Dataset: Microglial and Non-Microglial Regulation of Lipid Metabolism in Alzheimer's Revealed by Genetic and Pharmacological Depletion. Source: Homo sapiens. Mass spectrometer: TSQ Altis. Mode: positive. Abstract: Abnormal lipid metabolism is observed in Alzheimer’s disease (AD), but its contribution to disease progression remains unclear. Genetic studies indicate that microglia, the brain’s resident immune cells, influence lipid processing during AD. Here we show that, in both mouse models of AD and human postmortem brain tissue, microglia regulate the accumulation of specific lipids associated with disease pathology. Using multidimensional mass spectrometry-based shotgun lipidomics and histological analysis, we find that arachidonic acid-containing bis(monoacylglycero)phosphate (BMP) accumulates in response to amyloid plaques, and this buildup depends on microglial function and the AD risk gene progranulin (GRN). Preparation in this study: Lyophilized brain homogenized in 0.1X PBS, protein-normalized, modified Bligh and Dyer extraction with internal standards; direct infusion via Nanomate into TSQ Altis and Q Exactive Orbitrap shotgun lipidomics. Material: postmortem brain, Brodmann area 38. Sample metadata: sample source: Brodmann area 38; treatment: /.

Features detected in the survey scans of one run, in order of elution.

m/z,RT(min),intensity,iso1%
632.9,6.08,3.3e5,-
664.6,6.08,3.3e5,-
624.7,6.09,3.8e5,-
902.4,6.09,3.4e5,-
621.4,6.09,3.2e5,-
657.9,6.09,3.2e5,-
890.6,6.09,3.0e5,-
896.3,6.09,2.9e5,-
808.3,6.11,5.4e5,-
746.6,6.11,5.0e5,-
838.2,6.11,3.3e5,-
937.1,6.11,3.0e5,-
638.4,6.12,3.2e5,-
605.0,6.12,3.1e5,-
614.9,6.13,4.5e5,-
615.6,6.13,4.4e5,-
921.0,6.15,3.8e5,80
644.8,6.15,3.5e5,-
883.6,6.15,3.5e5,-
703.8,6.16,3.1e5,-
862.4,6.16,2.9e5,-
653.8,6.17,4.7e5,-
607.3,6.17,4.1e5,-
892.6,6.17,3.5e5,-
624.3,6.17,3.2e5,-
958.1,6.17,3.0e5,-
806.6,6.19,1.0e6,-
647.2,6.19,3.6e5,-
928.1,6.19,3.6e5,44
827.5,6.19,3.5e5,-
691.9,6.19,3.4e5,-
676.8,6.19,3.3e5,-
721.6,6.19,3.1e5,-
716.7,6.20,3.5e5,-
966.6,6.20,2.9e5,-
967.5,6.21,4.3e5,49
631.1,6.21,4.3e5,-
661.9,6.21,3.7e5,-
898.6,6.21,3.1e5,-
687.4,6.23,5.4e5,-
891.4,6.23,4.1e5,-
600.9,6.23,3.2e5,-
612.2,6.23,3.0e5,-
633.6,6.24,3.8e5,-
807.3,6.24,3.7e5,-
663.3,6.24,3.1e5,-
616.7,6.24,2.9e5,-
962.9,6.25,5.7e5,-
713.9,6.25,5.2e5,-
657.7,6.25,3.2e5,-
871.8,6.25,3.2e5,-
920.6,6.27,3.0e5,-
640.2,6.28,5.7e5,-
772.2,6.28,4.8e5,-
711.9,6.28,4.0e5,-
639.7,6.28,3.2e5,-
902.4,6.28,3.0e5,-
754.4,6.29,6.1e5,-
828.3,6.29,4.3e5,-
746.2,6.29,3.2e5,-
778.7,6.31,6.5e5,-
637.0,6.31,3.4e5,-
603.9,6.31,3.2e5,-
659.5,6.31,3.2e5,-
641.9,6.31,3.0e5,-
687.9,6.32,3.9e5,-
905.6,6.32,3.6e5,-
708.2,6.32,3.5e5,-
664.3,6.32,3.2e5,-
942.0,6.32,3.2e5,-
880.6,6.32,3.0e5,-
884.6,6.32,2.9e5,-
909.1,6.33,4.8e5,-
616.3,6.33,3.8e5,-
852.7,6.33,3.7e5,-
986.8,6.33,3.6e5,-
979.2,6.33,2.9e5,70
618.9,6.35,4.5e5,-
872.6,6.35,3.9e5,-
873.6,6.35,3.6e5,-
686.8,6.35,3.5e5,-
943.9,6.35,3.4e5,-
826.2,6.35,3.1e5,-
611.8,6.36,5.3e5,-
991.7,6.36,4.4e5,-
844.3,6.36,3.6e5,-
646.5,6.36,3.0e5,-
730.0,6.37,3.7e5,-
903.3,6.37,2.9e5,-
831.4,6.39,7.1e5,-
749.2,6.39,4.9e5,-
745.4,6.39,3.7e5,-
639.2,6.39,3.1e5,-
872.1,6.39,2.9e5,-
662.3,6.40,3.8e5,-
970.0,6.40,3.6e5,-
867.8,6.40,3.2e5,-
842.9,6.40,3.1e5,-
750.5,6.41,5.0e5,-
652.3,6.41,3.7e5,-
653.2,6.41,3.2e5,-
672.8,6.41,3.1e5,-
701.7,6.41,3.0e5,-
727.4,6.41,3.0e5,-
612.6,6.43,5.8e5,-
876.7,6.43,5.3e5,-
722.1,6.43,5.0e5,-
878.6,6.43,4.3e5,-
703.6,6.43,3.8e5,-
730.9,6.43,3.8e5,-
611.0,6.43,3.6e5,-
619.3,6.43,2.9e5,-
667.1,6.44,3.6e5,-
837.6,6.44,3.4e5,-
725.9,6.44,3.0e5,-
886.6,6.44,3.0e5,-
752.4,6.45,8.4e5,-
777.2,6.45,3.5e5,-
729.4,6.45,3.3e5,-
717.6,6.45,3.0e5,-
866.6,6.45,2.9e5,-
840.2,6.47,5.3e5,-
618.3,6.47,3.7e5,-
900.5,6.47,3.6e5,-
663.6,6.47,2.9e5,-
669.8,6.48,4.0e5,-
613.2,6.48,4.0e5,-
615.4,6.48,3.8e5,-
660.5,6.48,3.8e5,-
616.8,6.48,3.2e5,-
827.9,6.48,3.2e5,-
750.1,6.49,3.9e5,-
703.1,6.49,3.7e5,-
962.2,6.49,3.5e5,-
673.5,6.49,3.5e5,-
916.2,6.49,3.2e5,-
612.2,6.49,3.0e5,-
822.6,6.51,6.9e5,-
630.0,6.51,5.9e5,-
629.2,6.51,4.8e5,-
806.2,6.51,3.8e5,-
621.4,6.52,4.0e5,-
903.7,6.52,3.8e5,-
747.6,6.52,3.8e5,-
686.2,6.52,3.8e5,-
676.2,6.52,3.5e5,-
893.6,6.52,3.4e5,-
896.6,6.52,3.2e5,-
643.6,6.52,3.0e5,-
656.4,6.53,7.2e5,-
920.5,6.53,4.2e5,77
684.8,6.53,3.6e5,-
831.0,6.53,3.2e5,-
654.5,6.55,5.2e5,-
829.5,6.55,3.5e5,-
863.8,6.55,3.2e5,-
979.6,6.55,3.0e5,-
808.3,6.56,5.5e5,-
964.0,6.56,3.8e5,-
763.9,6.56,3.5e5,-
670.7,6.56,3.5e5,-
640.4,6.56,3.4e5,-
718.3,6.56,3.3e5,-
631.0,6.57,4.6e5,-
624.8,6.57,4.1e5,-
846.4,6.57,3.9e5,-
705.2,6.57,3.9e5,-
600.9,6.57,3.6e5,-
897.4,6.57,3.5e5,-
608.2,6.57,3.4e5,-
826.1,6.57,3.3e5,-
866.0,6.57,2.9e5,-
645.5,6.59,7.0e5,42
644.3,6.59,6.1e5,-
674.1,6.59,5.2e5,-
852.5,6.59,4.9e5,-
647.5,6.59,3.7e5,-
604.9,6.59,3.5e5,-
744.4,6.59,3.0e5,-
624.0,6.59,2.9e5,-
918.9,6.60,4.1e5,-
691.4,6.60,4.1e5,-
635.3,6.60,3.6e5,-
715.5,6.60,3.5e5,-
614.3,6.60,3.3e5,-
702.3,6.60,3.2e5,-
650.1,6.60,3.1e5,-
917.5,6.60,2.9e5,-
752.3,6.61,6.5e5,-
722.4,6.61,6.3e5,-
702.8,6.61,5.3e5,-
704.7,6.61,4.4e5,-
634.1,6.61,3.3e5,-
915.3,6.61,3.3e5,-
883.6,6.61,3.3e5,-
674.6,6.63,4.6e5,-
661.9,6.63,3.5e5,-
719.3,6.63,3.2e5,-
977.0,6.63,3.2e5,-
716.7,6.64,7.0e5,53
